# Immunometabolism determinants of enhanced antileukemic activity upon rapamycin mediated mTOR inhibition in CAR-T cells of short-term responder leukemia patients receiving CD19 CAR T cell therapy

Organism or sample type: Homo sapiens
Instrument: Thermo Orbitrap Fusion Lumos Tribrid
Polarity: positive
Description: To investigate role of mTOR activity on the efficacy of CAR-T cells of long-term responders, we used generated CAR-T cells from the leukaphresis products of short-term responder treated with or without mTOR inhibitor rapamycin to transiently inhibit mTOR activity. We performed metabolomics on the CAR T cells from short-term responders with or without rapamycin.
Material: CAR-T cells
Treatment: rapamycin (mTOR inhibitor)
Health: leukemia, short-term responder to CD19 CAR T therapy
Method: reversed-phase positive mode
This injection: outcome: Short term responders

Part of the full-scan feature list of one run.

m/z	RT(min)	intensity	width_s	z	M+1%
123.0997	10.45	5.0e5	5	-	-
290.2117	10.46	4.6e5	4	1	19
125.9862	10.48	6.7e5	14	-	-
170.1175	10.48	3.7e5	5	-	-
503.3062	10.48	3.4e5	4	1	24
128.9507	10.50	7.7e5	124	-	-
111.0202	10.51	6.6e5	10	-	-
534.3118	10.53	4.3e5	4	1	23
123.0804	10.55	9.7e5	6	-	-
564.3587	10.57	1.7e6	4	1	27
167.0128	10.57	5.5e5	207	-	-
113.9636	10.60	1.4e6	17	-	-
139.9822	10.60	1.0e6	36	-	-
123.0403	10.60	4.1e5	155	-	-
450.2697	10.62	3.7e5	6	1	35
578.3379	10.62	3.1e5	5	1	34
608.3853	10.66	1.5e6	4	1	35
283.1154	10.68	5.1e5	39	-	-
265.1049	10.69	2.9e5	43	-	-
306.1914	10.70	6.2e5	31	-	-
622.3644	10.70	3.2e5	5	-	-
123.0804	10.72	1.2e6	11	-	-
652.4113	10.73	1.2e6	5	1	32
294.1913	10.73	5.4e5	33	-	-
118.0862	10.74	1.1e6	3	-	-
271.1308	10.74	4.8e5	4	-	-
450.2697	10.77	4.5e5	6	1	21
102.1277	10.77	3.7e5	196	-	-
696.4369	10.79	5.4e5	5	1	35
348.7223	10.79	4.9e5	4	2	38
237.1484	10.80	1.3e6	6	1	18
357.2356	10.80	7.0e5	5	2	41
125.9862	10.80	6.3e5	119	-	-
188.1282	10.81	2.9e5	9	-	-
111.0804	10.82	8.7e5	6	1	10
379.2487	10.84	8.6e5	5	2	38
370.7354	10.85	4.4e5	5	-	-
740.4632	10.85	2.9e5	6	1	51
123.0804	10.90	1.4e6	11	-	-
401.2618	10.91	7.6e5	5	2	48
392.7485	10.91	3.3e5	6	2	60
218.1388	10.93	5.0e5	7	-	-
245.1384	10.94	1.5e6	4	1	11
285.1311	10.94	9.0e5	9	1	14
195.1014	10.95	2.9e5	46	-	-
423.2751	10.96	6.1e5	6	2	45
273.1673	10.97	1.4e6	8	1	11
271.1153	10.97	1.0e6	33	-	-
251.1854	10.97	1.0e6	7	1	12
414.7617	10.97	3.5e5	6	-	-
287.1472	10.98	3.3e5	13	-	-
228.2324	10.99	3.0e5	4	-	-
218.2115	11.00	7.2e5	4	1	17
445.2880	11.01	4.1e5	5	2	53
274.2013	11.01	3.4e5	27	-	-
335.1466	11.02	3.6e5	10	-	-
352.2329	11.03	1.0e6	32	1	19
201.1121	11.04	5.7e5	6	-	-
324.2017	11.04	4.5e5	16	-	-
272.1492	11.04	3.6e5	15	-	-
223.0944	11.04	3.6e5	9	-	-
299.1103	11.06	1.7e6	4	1	15
109.1012	11.06	1.2e6	4	1	14
294.1550	11.06	1.0e6	4	-	-
277.1281	11.06	4.9e5	4	-	-
322.1860	11.06	4.8e5	5	-	-
467.3010	11.06	3.2e5	6	2	60
321.1310	11.09	8.9e5	8	1	14
299.1488	11.09	6.1e5	10	1	17
135.0804	11.09	4.3e5	14	-	-
489.3141	11.10	3.1e5	5	2	44
144.1747	11.11	3.2e5	4	-	-
186.2217	11.12	1.4e6	4	1	14
169.9773	11.12	9.6e5	195	-	-
392.2279	11.12	6.6e5	6	1	17
274.1649	11.16	9.8e5	12	1	13
279.1204	11.16	5.5e5	17	-	-
434.2747	11.17	7.7e5	5	1	22
219.1381	11.17	3.4e5	7	-	-
118.0862	11.19	1.0e6	146	-	-
257.1380	11.19	3.7e5	28	-	-
330.1605	11.22	4.2e5	29	-	-
330.1912	11.24	3.3e5	12	-	-
163.1329	11.29	1.6e6	4	-	-
185.1150	11.29	9.5e5	4	-	-
229.1436	11.30	6.0e5	8	-	-
262.1649	11.30	4.7e5	31	-	-
267.1206	11.31	6.6e5	101	-	-
244.1544	11.31	3.9e5	24	-	-
228.1596	11.31	2.9e5	5	-	-
246.1701	11.32	4.3e5	11	-	-
434.2747	11.33	5.6e5	6	1	26
123.0804	11.34	1.7e6	27	-	-
290.1964	11.34	6.0e5	22	-	-
186.1490	11.36	3.2e5	5	-	-
229.1072	11.39	3.3e5	7	-	-
198.1488	11.40	1.0e6	4	-	-
246.1337	11.40	6.3e5	6	-	-
216.1594	11.41	5.8e5	4	-	-
238.1416	11.41	3.7e5	4	-	-
320.2585	11.43	8.6e5	5	1	28
282.1677	11.43	4.4e5	5	-	-
242.1752	11.44	1.4e6	5	-	-
139.0179	11.44	3.2e5	144	-	-
331.2084	11.46	6.5e5	7	-	-
309.2274	11.47	1.1e6	6	1	15
477.2303	11.47	3.3e5	31	-	-
355.0634	11.48	7.0e5	6	-	-
207.1590	11.48	3.4e5	4	-	-
102.0338	11.49	5.1e5	166	-	-
260.1856	11.49	3.5e5	6	-	-
285.2061	11.51	3.3e5	12	-	-
244.1908	11.52	4.7e5	21	-	-
152.0165	11.54	1.6e6	5	-	-
311.1651	11.54	1.1e6	53	-	-
329.1942	11.54	3.1e5	10	-	-
202.1801	11.54	3.0e5	3	-	-
215.1277	11.55	6.9e5	6	-	-
237.1104	11.56	4.5e5	22	-	-
318.2276	11.57	4.8e5	12	-	-
233.0787	11.57	4.0e5	4	-	-
144.1383	11.59	1.4e6	6	-	-
171.1492	11.61	4.9e5	13	-	-
327.1599	11.63	6.1e5	53	-	-
335.1467	11.66	6.4e5	8	-	-
385.1468	11.67	9.7e5	5	-	-
380.1914	11.67	4.9e5	5	-	-
363.1649	11.67	3.3e5	3	-	-
348.2380	11.69	4.8e5	14	-	-
270.1599	11.69	3.7e5	51	-	-
260.1857	11.72	3.1e5	6	-	-
199.1329	11.72	3.1e5	36	-	-
251.1463	11.74	5.1e5	35	-	-
217.9567	11.74	4.5e5	5	-	-
256.1543	11.74	3.2e5	17	-	-
253.1618	11.75	6.9e5	55	-	-
242.1752	11.75	6.0e5	5	-	-
264.1572	11.77	3.3e5	4	-	-
283.1904	11.79	1.7e6	15	1	17
323.1836	11.79	1.3e6	34	-	-
309.1495	11.79	5.6e5	52	-	-
252.1571	11.82	1.4e6	4	-	-
184.1697	11.82	6.0e5	4	-	-
166.1590	11.82	3.8e5	4	-	-
256.1907	11.83	1.8e6	6	-	-
262.2377	11.83	6.3e5	4	-	-
296.1836	11.84	4.5e5	5	-	-
274.2013	11.86	3.1e5	5	-	-
222.1468	11.87	8.2e5	6	-	-
183.1381	11.87	3.9e5	10	-	-
258.1700	11.90	5.5e5	8	-	-
398.2747	11.90	2.9e5	4	-	-
367.2689	11.91	6.0e5	6	-	-
389.2510	11.91	3.8e5	7	-	-
353.1452	11.92	3.8e5	4	-	-
384.2955	11.93	8.6e5	5	-	-
277.1066	11.94	4.7e5	5	-	-
315.1794	11.94	3.7e5	13	-	-
334.2224	11.95	5.5e5	34	-	-
136.0216	11.95	4.5e5	15	-	-
216.1958	11.96	9.3e5	5	-	-
363.1781	11.97	4.0e5	24	-	-
229.1436	12.02	7.9e5	6	-	-
316.2119	12.03	7.3e5	24	-	-
321.1675	12.04	1.4e6	34	-	-
281.1745	12.05	1.2e6	36	1	20
258.2064	12.05	5.5e5	25	-	-
382.2799	12.05	3.1e5	5	-	-
241.1799	12.06	4.4e5	13	-	-
272.1856	12.06	3.3e5	19	-	-
324.1443	12.13	6.5e5	3	-	-
311.2695	12.14	1.6e6	4	1	17
339.1414	12.14	5.7e5	46	-	-
408.2228	12.16	7.1e5	16	-	-
466.2282	12.16	5.1e5	4	-	-
471.1835	12.17	7.3e5	4	-	-
316.1755	12.17	2.9e5	28	-	-
257.0574	12.18	1.7e6	4	-	-
323.1473	12.18	1.3e6	10	-	-
213.1485	12.18	1.1e6	18	-	-
274.0839	12.18	8.9e5	4	-	-
230.1753	12.18	8.5e5	7	-	-
279.0392	12.18	7.1e5	4	-	-
159.0804	12.18	5.3e5	4	-	-
299.1853	12.18	4.8e5	32	-	-
198.1852	12.21	1.5e6	4	-	-
270.1853	12.21	1.0e6	4	-	-
180.1748	12.21	7.3e5	4	-	-
163.1482	12.21	4.9e5	6	-	-
227.1643	12.21	4.4e5	9	-	-
395.1677	12.21	3.0e5	75	-	-
268.2272	12.23	3.1e5	7	-	-
337.1999	12.25	2.8e5	18	-	-
209.1536	12.26	7.1e5	8	-	-
253.1049	12.26	4.6e5	7	-	-
232.1909	12.31	3.5e5	4	-	-
214.2529	12.32	1.1e6	10	-	-
200.2373	12.33	1.4e6	4	-	-
442.3373	12.33	1.4e6	6	1	31
327.1416	12.33	1.1e6	14	-	-
179.1431	12.33	5.2e5	10	-	-
118.1226	12.33	3.0e5	119	-	-
236.1623	12.34	1.6e6	6	1	19
197.1536	12.34	9.2e5	8	-	-
215.1641	12.34	4.5e5	6	-	-
425.3108	12.34	4.4e5	5	-	-
300.1807	12.34	4.1e5	24	-	-
263.1642	12.35	8.8e5	7	-	-
350.2173	12.35	8.5e5	10	-	-
415.2323	12.35	3.7e5	29	-	-
390.2122	12.35	3.4e5	63	-	-
230.2480	12.36	1.7e6	4	1	16
322.1861	12.36	1.1e6	10	-	-
284.9612	12.36	7.3e5	4	-	-
286.9583	12.36	6.6e5	5	-	-
401.1782	12.37	1.1e6	20	1	20
396.2227	12.37	7.2e5	17	-	-
475.2146	12.40	5.4e5	10	-	-
388.2330	12.40	3.0e5	43	-	-
199.1693	12.41	1.3e6	61	-	-
268.1908	12.41	5.3e5	4	-	-
470.2594	12.41	4.4e5	16	-	-
368.2641	12.41	3.1e5	3	-	-
445.2412	12.41	2.9e5	70	-	-
243.1592	12.42	7.8e5	4	-	-
272.2585	12.43	1.0e6	4	-	-
256.1907	12.43	4.9e5	4	-	-
169.1223	12.43	3.9e5	94	-	-
238.1804	12.43	3.8e5	4	-	-
254.2479	12.43	3.5e5	3	-	-
455.2646	12.43	3.0e5	20	-	-
417.2098	12.44	3.6e5	79	-	-
304.2121	12.44	3.6e5	30	-	-
200.2373	12.45	8.1e5	4	-	-
408.2593	12.45	5.5e5	20	-	-
349.1623	12.46	3.8e5	16	-	-
370.1917	12.46	3.4e5	19	-	-
344.2067	12.47	1.1e6	5	-	-
302.1964	12.47	8.4e5	8	-	-
392.2643	12.47	4.4e5	18	-	-
440.3218	12.47	4.3e5	6	-	-
330.2274	12.47	3.8e5	13	-	-
288.2900	12.48	4.5e5	2	-	-
225.1851	12.48	4.1e5	32	-	-
401.1574	12.48	3.3e5	19	-	-
311.2218	12.50	1.4e6	22	1	20
351.2148	12.50	1.1e6	32	-	-
297.1859	12.50	8.1e5	61	-	-
167.1430	12.50	5.1e5	7	-	-
185.1537	12.50	3.2e5	6	-	-
261.1098	12.51	5.7e5	5	-	-
386.1865	12.51	5.2e5	15	-	-
163.0754	12.51	4.1e5	16	-	-
293.1367	12.52	4.3e5	158	-	-
227.1463	12.52	2.9e5	50	-	-
214.2529	12.54	1.3e6	5	-	-
557.2203	12.54	6.6e5	4	-	-
552.2649	12.54	4.0e5	4	-	-
444.2281	12.54	3.7e5	55	-	-
271.1904	12.56	6.6e5	10	-	-
258.2064	12.57	4.7e5	5	-	-
240.1959	12.58	5.0e5	4	-	-
230.2480	12.59	7.4e5	5	-	-
393.1889	12.59	3.1e5	46	-	-
359.1679	12.61	3.0e5	26	-	-
149.0233	12.61	2.9e5	6	-	-
263.1641	12.62	8.9e5	6	-	-
527.2462	12.63	3.0e5	44	-	-
295.1702	12.64	1.3e6	59	-	-
297.1696	12.64	9.3e5	9	-	-
313.1808	12.65	5.0e5	42	-	-
219.0952	12.65	3.6e5	3	-	-
274.2014	12.65	2.9e5	8	-	-
533.2568	12.67	5.6e5	31	-	-
181.1588	12.67	4.3e5	51	-	-
500.3794	12.69	1.2e6	6	-	-
239.2007	12.69	5.3e5	28	-	-
192.1383	12.69	4.0e5	4	-	-
327.2166	12.70	5.3e5	60	-	-
273.1880	12.71	9.4e5	59	-	-
344.2431	12.71	8.5e5	11	-	-
291.1958	12.72	8.7e5	14	-	-
501.3827	12.72	4.1e5	6	-	-
165.1274	12.73	2.9e5	17	-	-
211.1693	12.75	1.2e6	6	-	-
451.2305	12.75	5.5e5	6	-	-
183.1745	12.75	3.4e5	47	-	-
315.1798	12.75	3.2e5	18	-	-
460.2233	12.75	3.2e5	32	-	-
175.1482	12.76	7.2e5	6	-	-
429.2479	12.76	5.1e5	8	-	-
165.1638	12.76	3.5e5	6	-	-
349.1988	12.77	1.4e6	36	-	-
193.1587	12.77	8.2e5	7	-	-
229.1800	12.77	4.5e5	4	-	-
301.0756	12.78	1.6e6	4	1	23
191.1431	12.78	4.2e5	9	-	-
591.2986	12.78	4.1e5	35	-	-
302.2329	12.79	6.6e5	28	-	-
575.3036	12.79	5.9e5	49	-	-
293.1092	12.79	4.5e5	4	-	-
557.1790	12.79	3.6e5	2	-	-
251.2006	12.80	1.7e6	7	1	17
257.1746	12.80	1.1e6	6	-	-
537.2670	12.80	3.0e5	10	-	-
371.1678	12.80	2.8e5	41	-	-
569.2932	12.81	4.4e5	60	-	-
205.1223	12.81	3.3e5	75	-	-
518.2644	12.81	3.0e5	10	-	-
302.3056	12.82	1.1e6	4	-	-
426.3064	12.82	3.0e5	4	-	-
502.2692	12.83	3.4e5	26	-	-
343.1879	12.84	6.8e5	4	-	-
258.1963	12.84	6.5e5	46	-	-
498.3635	12.84	4.8e5	6	-	-
258.2791	12.84	3.8e5	3	-	-
203.1794	12.84	3.2e5	11	-	-
374.2537	12.84	3.0e5	11	-	-
429.2099	12.84	2.9e5	16	-	-
241.1799	12.85	4.1e5	52	-	-
262.1778	12.86	1.5e6	4	-	-
223.1695	12.86	1.0e6	9	-	-
365.1941	12.86	6.8e5	208	-	-
300.2172	12.86	3.6e5	27	-	-
277.1796	12.87	3.3e5	52	-	-
239.1827	12.88	1.2e6	51	-	-
224.0634	12.88	5.5e5	4	-	-
225.1963	12.88	5.4e5	4	-	-
272.1856	12.88	4.9e5	4	-	-
225.0608	12.88	3.9e5	4	-	-
318.3002	12.88	3.1e5	3	-	-
291.1586	12.88	3.0e5	9	-	-
248.0590	12.89	4.1e5	4	-	-
459.2571	12.89	3.3e5	55	-	-
297.2062	12.91	4.4e5	21	-	-
409.1836	12.91	2.9e5	92	-	-
225.1486	12.92	6.0e5	9	-	-
343.2954	12.92	5.1e5	4	-	-
335.1837	12.92	4.3e5	101	-	-
254.2115	12.93	5.9e5	4	-	-
272.2220	12.94	4.1e5	4	-	-
399.2374	12.94	3.8e5	59	-	-
221.1535	12.95	4.9e5	24	-	-
599.3405	12.95	3.0e5	13	-	-
633.3453	12.95	3.0e5	35	-	-
177.0911	12.95	2.9e5	19	-	-
376.1965	12.96	3.1e5	12	-	-
485.2723	12.97	6.4e5	39	-	-
559.3088	12.97	5.8e5	44	-	-
573.2881	12.97	5.5e5	72	-	-
587.3039	12.97	3.6e5	75	-	-
355.2457	12.98	1.0e6	4	-	-
413.2533	12.99	1.2e6	4	1	22
279.2319	12.99	1.2e6	5	1	24
297.2427	12.99	1.0e6	5	-	-
333.2636	12.99	8.4e5	4	-	-
395.2423	12.99	5.2e5	7	-	-
415.2321	12.99	3.8e5	26	-	-
430.2799	12.99	3.5e5	6	-	-
183.1381	12.99	3.1e5	7	-	-
185.1173	12.99	2.9e5	72	-	-
435.2358	13.00	6.5e5	6	-	-
617.3507	13.00	3.5e5	12	-	-
611.3035	13.00	3.0e5	5	-	-
455.2641	13.01	3.3e5	34	-	-
558.4209	13.02	1.2e6	6	1	31
645.3456	13.02	3.3e5	4	-	-
328.2483	13.02	3.0e5	11	-	-
304.3001	13.03	4.5e5	3	-	-
308.1920	13.03	4.2e5	32	-	-
543.3144	13.03	3.5e5	48	-	-
409.1622	13.04	1.6e6	4	1	27
307.1532	13.04	8.3e5	9	-	-
121.0648	13.04	2.9e5	7	-	-
432.2381	13.05	9.4e5	4	1	31
421.2204	13.05	3.9e5	93	-	-
263.2006	13.05	3.8e5	19	-	-
287.1480	13.05	3.4e5	12	-	-
589.2828	13.05	3.0e5	13	-	-
265.1046	13.06	3.6e5	12	-	-
285.2062	13.07	1.1e6	21	-	-
249.1850	13.07	6.1e5	24	-	-
415.2116	13.07	5.8e5	4	-	-
412.3213	13.07	5.4e5	3	-	-
371.2792	13.07	4.1e5	7	-	-
171.1379	13.07	3.7e5	4	-	-
411.2728	13.08	4.1e5	7	-	-
348.2380	13.08	2.9e5	46	-	-
226.1228	13.09	8.4e5	4	-	-
527.2836	13.09	3.4e5	33	-	-
404.2282	13.09	3.1e5	4	-	-
279.1208	13.09	3.0e5	20	-	-
495.2569	13.10	5.3e5	70	-	-
177.0547	13.11	6.9e5	4	-	-
449.1489	13.11	6.1e5	11	-	-
223.0965	13.11	4.1e5	4	-	-
217.1223	13.11	3.5e5	11	-	-
332.1704	13.11	2.9e5	12	-	-
149.0233	13.12	9.7e5	5	-	-
263.1640	13.13	1.2e6	4	-	-
